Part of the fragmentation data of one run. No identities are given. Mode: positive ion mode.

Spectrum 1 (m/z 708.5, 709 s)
227.0 / 12
383.1 / 11
439.2 / 26
440.2 / 9
495.3 / 99
496.3 / 31
497.3 / 11
551.3 / 43
552.3 / 18
607.4 / 23
608.4 / 11
663.5 / 67
664.5 / 34
708.5 / 100

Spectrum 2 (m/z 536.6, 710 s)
146.1 / 8
201.0 / 8
264.9 / 8
284.3 / 20
358.6 / 8
401.5 / 8
484.2 / 8
494.5 / 8
533.4 / 10
534.5 / 7
536.3 / 8
536.4 / 7
536.4 / 8
536.6 / 100

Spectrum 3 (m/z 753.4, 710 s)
159.0 / 8
226.9 / 24
270.1 / 7
335.2 / 9
362.9 / 10
683.4 / 8
685.4 / 100
686.4 / 45
709.4 / 26
710.4 / 24
711.4 / 33
712.4 / 13
713.4 / 12
753.4 / 12

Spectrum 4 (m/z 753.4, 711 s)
94.1 / 10
123.1 / 6
226.9 / 10
419.3 / 6
685.4 / 100
686.4 / 48
687.4 / 9
709.4 / 30
710.4 / 14
711.4 / 17
712.4 / 20
713.4 / 6
753.4 / 16
753.5 / 9

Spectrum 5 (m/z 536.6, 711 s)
121.7 / 7
186.2 / 7
227.0 / 8
284.3 / 17
298.4 / 7
336.9 / 7
352.4 / 7
366.9 / 7
453.8 / 7
494.5 / 8
533.3 / 7
533.8 / 8
534.6 / 8
536.6 / 100

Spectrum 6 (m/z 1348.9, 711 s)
226.9 / 9
228.0 / 5
498.9 / 8
566.9 / 5
682.2 / 6
685.4 / 100
686.4 / 36
687.4 / 20
1022.2 / 6
1194.8 / 6
1343.9 / 8
1346.7 / 5
1348.7 / 6
1348.9 / 15

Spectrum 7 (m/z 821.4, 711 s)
157.1 / 12
159.0 / 26
161.1 / 14
227.0 / 39
326.9 / 11
362.9 / 14
430.9 / 12
566.9 / 12
685.4 / 100
686.4 / 41
687.5 / 16
688.4 / 13
817.6 / 16
821.6 / 12

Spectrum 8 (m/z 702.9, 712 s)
159.0 / 17
227.0 / 58
294.9 / 13
362.9 / 31
430.9 / 100
439.2 / 7
495.3 / 11
498.9 / 54
566.9 / 22
634.9 / 6
663.5 / 20
699.5 / 7
700.0 / 11
702.9 / 10

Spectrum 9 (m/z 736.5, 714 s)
159.0 / 28
227.0 / 100
229.0 / 10
238.5 / 10
242.9 / 11
299.0 / 11
362.9 / 34
406.2 / 10
430.9 / 30
431.9 / 11
498.9 / 10
702.9 / 17
736.5 / 10
736.5 / 18

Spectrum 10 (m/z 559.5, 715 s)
159.0 / 7
216.9 / 6
227.0 / 6
354.9 / 11
374.4 / 8
420.9 / 10
463.4 / 6
486.8 / 6
488.3 / 8
517.5 / 7
557.4 / 8
558.0 / 8
559.4 / 12
559.5 / 100

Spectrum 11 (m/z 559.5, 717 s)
159.0 / 10
171.0 / 5
216.9 / 5
227.0 / 7
254.9 / 5
324.2 / 5
352.9 / 5
354.9 / 5
516.5 / 10
526.3 / 5
556.9 / 5
557.3 / 5
559.4 / 15
559.5 / 100

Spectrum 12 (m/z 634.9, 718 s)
159.0 / 32
163.0 / 5
227.0 / 62
294.9 / 12
307.0 / 4
362.9 / 72
363.9 / 12
384.9 / 5
430.9 / 100
464.5 / 6
498.9 / 15
566.9 / 9
631.4 / 7
634.5 / 5

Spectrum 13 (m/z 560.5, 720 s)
179.5 / 7
216.9 / 5
226.9 / 9
257.2 / 5
284.3 / 5
330.8 / 5
477.3 / 6
492.0 / 6
517.5 / 7
557.4 / 7
557.5 / 6
558.6 / 100
560.4 / 13
560.5 / 47

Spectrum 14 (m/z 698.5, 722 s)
159.0 / 18
159.0 / 9
227.0 / 100
294.9 / 10
311.3 / 16
311.3 / 9
362.9 / 32
430.9 / 54
498.9 / 18
566.9 / 42
634.9 / 21
696.5 / 9
698.5 / 31
698.6 / 11

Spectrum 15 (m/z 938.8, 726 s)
227.0 / 100
277.2 / 12
311.3 / 15
362.9 / 15
430.9 / 25
498.9 / 16
566.9 / 12
634.9 / 14
635.9 / 14
702.9 / 10
719.8 / 11
770.8 / 14
802.8 / 18
838.9 / 12

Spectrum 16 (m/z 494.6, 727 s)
153.0 / 1
159.0 / 3
227.0 / 16
242.3 / 1
294.9 / 2
362.9 / 3
430.9 / 1
447.8 / 1
453.8 / 1
469.9 / 1
492.6 / 2
492.7 / 1
494.5 / 1
494.6 / 100

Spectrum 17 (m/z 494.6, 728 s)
90.9 / 1
159.0 / 4
190.9 / 1
227.0 / 22
270.3 / 2
315.9 / 1
331.0 / 1
362.9 / 5
430.9 / 2
466.8 / 1
491.3 / 1
492.5 / 1
492.5 / 1
494.6 / 100

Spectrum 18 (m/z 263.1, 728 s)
76.6 / 7
90.4 / 6
130.0 / 7
207.1 / 7
219.9 / 7
220.1 / 10
242.9 / 4
247.8 / 7
261.1 / 55
263.1 / 100

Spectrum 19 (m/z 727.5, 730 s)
159.0 / 3
201.0 / 3
226.9 / 9
435.9 / 3
592.8 / 4
685.4 / 100
685.5 / 3
686.4 / 64
687.4 / 15
688.4 / 6
689.5 / 3
703.5 / 4
727.5 / 23
727.6 / 3

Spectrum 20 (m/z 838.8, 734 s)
159.0 / 14
227.0 / 100
228.0 / 10
294.9 / 10
362.9 / 17
363.9 / 6
430.9 / 31
498.9 / 10
566.9 / 14
567.9 / 9
634.9 / 22
702.9 / 17
703.9 / 5
838.8 / 6

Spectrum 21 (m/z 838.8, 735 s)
159.0 / 16
227.0 / 100
294.9 / 10
362.9 / 24
430.9 / 49
431.9 / 7
498.9 / 19
566.9 / 41
568.9 / 10
634.9 / 17
702.9 / 50
703.9 / 15
771.9 / 10
838.8 / 7

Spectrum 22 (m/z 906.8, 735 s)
77.7 / 9
159.0 / 16
227.0 / 100
228.9 / 11
362.9 / 38
430.9 / 27
498.9 / 22
499.9 / 12
566.9 / 22
634.9 / 34
702.9 / 22
770.9 / 26
838.8 / 14
906.5 / 10

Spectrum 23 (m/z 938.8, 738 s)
46.7 / 10
116.0 / 10
159.0 / 37
199.1 / 10
227.0 / 100
284.9 / 12
362.9 / 32
420.8 / 10
430.9 / 25
566.9 / 20
634.9 / 12
702.9 / 22
770.9 / 19
938.8 / 10

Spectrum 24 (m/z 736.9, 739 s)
72.2 / 12
203.2 / 12
216.9 / 11
227.0 / 100
242.9 / 11
257.0 / 11
294.9 / 11
362.9 / 46
430.9 / 43
478.9 / 11
566.9 / 23
634.9 / 13
732.8 / 11
733.6 / 18

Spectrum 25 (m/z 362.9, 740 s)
91.0 / 9
149.1 / 6
150.7 / 5
159.0 / 49
160.0 / 10
182.9 / 7
188.3 / 5
227.0 / 100
249.1 / 5
347.8 / 6
361.2 / 10
362.7 / 6
363.2 / 5
363.2 / 5

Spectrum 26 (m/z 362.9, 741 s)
91.0 / 5
139.0 / 5
159.0 / 75
205.2 / 5
227.0 / 100
228.0 / 10
268.2 / 4
300.9 / 4
360.4 / 4
361.1 / 7
362.7 / 5
363.2 / 6
363.2 / 4
363.3 / 6

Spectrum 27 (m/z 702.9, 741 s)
120.7 / 7
159.0 / 32
227.0 / 99
228.0 / 12
294.9 / 11
362.9 / 18
364.9 / 8
430.9 / 100
431.9 / 7
498.9 / 17
566.9 / 11
634.9 / 7
669.5 / 7
702.6 / 7

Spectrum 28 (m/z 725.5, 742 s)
180.5 / 6
205.0 / 6
227.0 / 11
298.9 / 6
430.9 / 8
497.3 / 10
511.3 / 6
566.9 / 6
634.9 / 6
685.4 / 100
686.4 / 56
687.4 / 9
688.4 / 9
725.5 / 20

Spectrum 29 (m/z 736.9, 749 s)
59.3 / 10
159.0 / 30
218.9 / 10
225.0 / 10
227.0 / 100
227.9 / 12
352.9 / 11
362.9 / 31
405.9 / 12
430.9 / 44
498.9 / 14
702.9 / 18
733.5 / 10
736.5 / 21

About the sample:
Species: Cyanobacteria
Mass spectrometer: maXis
Preparation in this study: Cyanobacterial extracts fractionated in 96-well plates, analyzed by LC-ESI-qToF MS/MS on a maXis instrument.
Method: LC-ESI-qToF MS/MS, maXis
Project: Cyanobacteria
MassIVE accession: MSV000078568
